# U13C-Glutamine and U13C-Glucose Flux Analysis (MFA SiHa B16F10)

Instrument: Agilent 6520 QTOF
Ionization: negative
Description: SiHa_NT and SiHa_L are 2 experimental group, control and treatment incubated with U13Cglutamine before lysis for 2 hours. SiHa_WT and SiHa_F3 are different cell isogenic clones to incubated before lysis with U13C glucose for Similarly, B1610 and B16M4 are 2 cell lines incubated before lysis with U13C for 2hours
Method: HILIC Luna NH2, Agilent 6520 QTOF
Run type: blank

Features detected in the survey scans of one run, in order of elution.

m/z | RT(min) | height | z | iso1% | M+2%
312.906 | 0.20 | 1.1e3 | - | - | -
349.078 | 0.20 | 9.8e2 | - | - | -
235.180 | 0.34 | 1.1e3 | - | - | -
727.992 | 0.37 | 1.1e3 | - | - | -
233.047 | 0.39 | 1.4e3 | - | - | -
940.000 | 0.39 | 1.0e3 | - | - | -
599.233 | 0.40 | 1.4e3 | - | - | -
334.147 | 0.44 | 1.3e3 | - | - | -
465.164 | 0.57 | 1.7e3 | - | - | -
195.033 | 0.62 | 1.3e3 | - | - | -
345.092 | 0.62 | 9.7e2 | - | - | -
349.080 | 0.64 | 1.1e3 | - | - | -
394.869 | 0.64 | 9.7e2 | - | - | -
312.908 | 0.65 | 1.0e3 | - | - | -
310.993 | 0.67 | 1.8e3 | - | - | -
225.081 | 0.67 | 1.1e3 | - | - | -
442.138 | 0.67 | 9.1e2 | - | - | -
409.236 | 0.69 | 1.2e3 | - | - | -
261.125 | 0.69 | 9.4e2 | - | - | -
286.102 | 0.70 | 1.4e3 | - | - | -
177.896 | 0.70 | 9.8e2 | - | - | -
351.091 | 0.77 | 1.0e3 | - | - | -
409.239 | 0.79 | 1.2e3 | - | - | -
171.137 | 0.80 | 1.1e3 | - | - | -
259.920 | 0.84 | 1.2e3 | - | - | -
353.138 | 0.85 | 1.1e3 | - | - | -
318.887 | 0.85 | 1.1e3 | - | - | -
325.030 | 0.89 | 1.8e3 | - | - | -
194.059 | 0.89 | 1.0e3 | - | - | -
293.891 | 0.94 | 1.0e3 | - | - | -
330.994 | 0.95 | 1.2e3 | - | - | -
220.065 | 0.95 | 1.2e3 | - | - | -
195.035 | 0.99 | 1.1e3 | - | - | -
310.994 | 1.04 | 1.1e3 | - | - | -
312.987 | 1.05 | 2.0e3 | - | - | -
297.026 | 1.05 | 1.8e3 | - | - | -
345.013 | 1.05 | 1.3e3 | - | - | -
261.126 | 1.05 | 9.3e2 | - | - | -
290.061 | 1.07 | 1.3e3 | - | - | -
277.120 | 1.09 | 1.2e3 | - | - | -
220.067 | 1.09 | 1.1e3 | - | - | -
349.078 | 1.09 | 1.1e3 | - | - | -
448.989 | 1.10 | 1.1e3 | - | - | -
276.100 | 1.10 | 9.4e2 | - | - | -
407.158 | 1.10 | 9.3e2 | - | - | -
367.244 | 1.12 | 1.6e3 | - | - | -
442.132 | 1.12 | 1.1e3 | - | - | -
318.149 | 1.14 | 1.3e3 | - | - | -
465.157 | 1.17 | 1.9e3 | - | - | -
272.102 | 1.17 | 1.9e3 | - | - | -
289.118 | 1.17 | 1.5e3 | - | - | -
319.145 | 1.17 | 1.0e3 | - | - | -
327.031 | 1.19 | 1.1e3 | - | - | -
393.290 | 1.20 | 9.6e2 | - | - | -
273.101 | 1.20 | 9.3e2 | - | - | -
442.138 | 1.25 | 9.2e2 | - | - | -
380.908 | 1.27 | 1.3e3 | - | - | -
599.233 | 1.29 | 1.7e3 | - | - | -
235.181 | 1.32 | 1.0e3 | - | - | -
393.287 | 1.32 | 9.9e2 | - | - | -
352.860 | 1.32 | 9.4e2 | - | - | -
286.102 | 1.34 | 1.7e3 | - | - | -
273.098 | 1.34 | 1.0e3 | - | - | -
361.183 | 1.35 | 1.1e3 | - | - | -
318.889 | 1.45 | 9.2e2 | - | - | -
338.895 | 1.47 | 1.8e3 | - | - | -
195.035 | 1.47 | 1.1e3 | - | - | -
352.855 | 1.50 | 1.0e3 | - | - | -
261.059 | 1.52 | 1.8e3 | - | - | -
380.906 | 1.52 | 1.6e3 | - | - | -
293.891 | 1.52 | 9.2e2 | - | - | -
370.870 | 1.55 | 9.4e2 | - | - | -
294.892 | 1.57 | 9.5e2 | - | - | -
259.921 | 1.59 | 1.2e3 | - | - | -
273.095 | 1.60 | 9.6e2 | - | - | -
120.037 | 1.62 | 1.7e3 | - | - | -
465.163 | 1.62 | 1.6e3 | - | - | -
880.023 | 1.62 | 1.4e3 | - | - | -
968.002 | 1.62 | 1.2e3 | - | - | -
319.143 | 1.62 | 9.2e2 | - | - | -
448.993 | 1.64 | 9.4e2 | - | - | -
272.101 | 1.67 | 2.0e3 | - | - | -
406.162 | 1.67 | 1.7e3 | - | - | -
345.015 | 1.67 | 1.1e3 | - | - | -
460.973 | 1.67 | 9.6e2 | - | - | -
212.077 | 1.69 | 1.1e3 | - | - | -
312.907 | 1.69 | 9.7e2 | - | - | -
297.028 | 1.72 | 1.7e3 | 1 | 22 | -
599.231 | 1.74 | 1.8e3 | 1 | 57 | 30
338.897 | 1.74 | 1.8e3 | - | - | -
276.102 | 1.74 | 9.7e2 | - | - | -
225.080 | 1.77 | 1.5e3 | - | - | -
274.883 | 1.77 | 1.3e3 | - | - | -
234.078 | 1.77 | 9.3e2 | - | - | -
171.139 | 1.82 | 1.1e3 | - | - | -
310.994 | 1.82 | 1.1e3 | - | - | -
277.120 | 1.84 | 2.0e3 | - | - | -
195.034 | 1.84 | 1.4e3 | - | - | -
220.066 | 1.84 | 1.3e3 | - | - | -
361.188 | 1.85 | 1.8e3 | - | - | -
339.037 | 1.85 | 1.8e3 | - | - | -
277.123 | 1.85 | 1.5e3 | - | - | -
327.028 | 1.85 | 1.4e3 | - | - | -
194.058 | 1.85 | 1.1e3 | - | - | -
310.987 | 1.85 | 1.1e3 | - | - | -
196.907 | 1.87 | 1.7e3 | - | - | -
446.250 | 1.87 | 1.2e3 | - | - | -
377.189 | 1.89 | 1.8e3 | - | - | -
353.141 | 1.89 | 1.8e3 | - | - | -
448.263 | 1.90 | 1.8e3 | - | - | -
202.055 | 1.90 | 1.5e3 | - | - | -
388.136 | 1.90 | 1.1e3 | - | - | -
420.222 | 1.90 | 1.1e3 | - | - | -
494.289 | 1.90 | 1.0e3 | - | - | -
657.350 | 1.90 | 9.5e2 | - | - | -
304.067 | 1.92 | 1.8e3 | - | - | -
312.989 | 1.92 | 1.7e3 | - | - | -
409.206 | 1.92 | 1.6e3 | - | - | -
607.379 | 1.92 | 1.4e3 | - | - | -
329.096 | 1.92 | 1.3e3 | - | - | -
463.271 | 1.92 | 1.3e3 | - | - | -
477.277 | 1.92 | 1.2e3 | - | - | -
210.934 | 1.94 | 2.0e3 | - | - | -
288.069 | 1.94 | 1.8e3 | - | - | -
288.912 | 1.94 | 1.5e3 | - | - | -
233.925 | 1.94 | 1.4e3 | - | - | -
259.113 | 1.94 | 1.1e3 | - | - | -
404.223 | 1.94 | 1.1e3 | - | - | -
396.868 | 1.94 | 1.1e3 | - | - | -
405.221 | 1.95 | 1.2e3 | - | - | -
332.102 | 1.95 | 1.1e3 | - | - | -
403.203 | 1.95 | 1.0e3 | - | - | -
531.291 | 1.95 | 1.0e3 | - | - | -
489.286 | 1.97 | 1.7e3 | - | - | -
234.924 | 1.97 | 1.5e3 | - | - | -
491.290 | 1.97 | 1.3e3 | - | - | -
433.258 | 1.97 | 1.3e3 | - | - | -
476.285 | 1.97 | 1.0e3 | - | - | -
176.982 | 1.97 | 9.8e2 | - | - | -
306.150 | 1.97 | 9.3e2 | - | - | -
248.043 | 1.99 | 1.9e3 | - | - | -
304.064 | 1.99 | 1.8e3 | 1 | 26 | 42
196.996 | 1.99 | 1.6e3 | - | - | -
449.271 | 1.99 | 1.1e3 | - | - | -
286.109 | 1.99 | 9.4e2 | - | - | -
276.103 | 2.00 | 1.3e3 | - | - | -
363.199 | 2.00 | 1.2e3 | - | - | -
503.284 | 2.00 | 1.2e3 | - | - | -
263.105 | 2.00 | 1.1e3 | - | - | -
533.308 | 2.00 | 1.0e3 | - | - | -
351.111 | 2.00 | 9.6e2 | - | - | -
675.356 | 2.00 | 9.3e2 | - | - | -
607.373 | 2.02 | 1.6e3 | - | - | -
233.049 | 2.02 | 1.6e3 | - | - | -
699.384 | 2.02 | 1.5e3 | 1 | 53 | -
404.230 | 2.02 | 1.4e3 | - | - | -
320.162 | 2.02 | 1.2e3 | - | - | -
343.179 | 2.02 | 1.0e3 | - | - | -
387.199 | 2.02 | 9.7e2 | - | - | -
625.361 | 2.02 | 9.4e2 | - | - | -
623.355 | 2.02 | 9.3e2 | - | - | -
507.283 | 2.02 | 9.1e2 | - | - | -
327.026 | 2.04 | 1.4e3 | - | - | -
643.360 | 2.04 | 1.4e3 | - | - | -
234.080 | 2.04 | 1.3e3 | - | - | -
420.230 | 2.04 | 1.1e3 | - | - | -
459.276 | 2.04 | 9.7e2 | - | - | -
462.271 | 2.04 | 9.2e2 | - | - | -
141.018 | 2.05 | 1.1e3 | - | - | -
396.184 | 2.05 | 1.0e3 | - | - | -
494.292 | 2.07 | 1.5e3 | - | - | -
623.369 | 2.07 | 1.1e3 | - | - | -
547.284 | 2.07 | 9.7e2 | - | - | -
116.963 | 2.09 | 1.9e3 | - | - | -
469.246 | 2.09 | 1.2e3 | - | - | -
657.349 | 2.09 | 1.0e3 | - | - | -
427.186 | 2.09 | 9.2e2 | - | - | -
467.241 | 2.09 | 9.2e2 | - | - | -
476.292 | 2.10 | 1.2e3 | - | - | -
248.048 | 2.10 | 1.1e3 | - | - | -
327.020 | 2.10 | 1.0e3 | - | - | -
717.384 | 2.10 | 9.9e2 | - | - | -
659.359 | 2.10 | 9.5e2 | - | - | -
173.078 | 2.12 | 1.2e3 | - | - | -
659.348 | 2.12 | 1.1e3 | - | - | -
599.254 | 2.14 | 1.8e3 | - | - | -
561.259 | 2.14 | 1.2e3 | - | - | -
495.267 | 2.14 | 9.7e2 | - | - | -
509.274 | 2.15 | 1.2e3 | - | - | -
321.158 | 2.15 | 9.2e2 | - | - | -
313.080 | 2.17 | 1.1e3 | - | - | -
529.267 | 2.17 | 1.0e3 | - | - | -
485.246 | 2.17 | 9.9e2 | - | - | -
417.239 | 2.17 | 9.3e2 | - | - | -
389.186 | 2.19 | 1.1e3 | - | - | -
320.159 | 2.19 | 1.0e3 | - | - | -
521.274 | 2.19 | 1.0e3 | - | - | -
439.208 | 2.19 | 9.9e2 | - | - | -
563.273 | 2.19 | 9.9e2 | - | - | -
305.162 | 2.19 | 9.5e2 | - | - | -
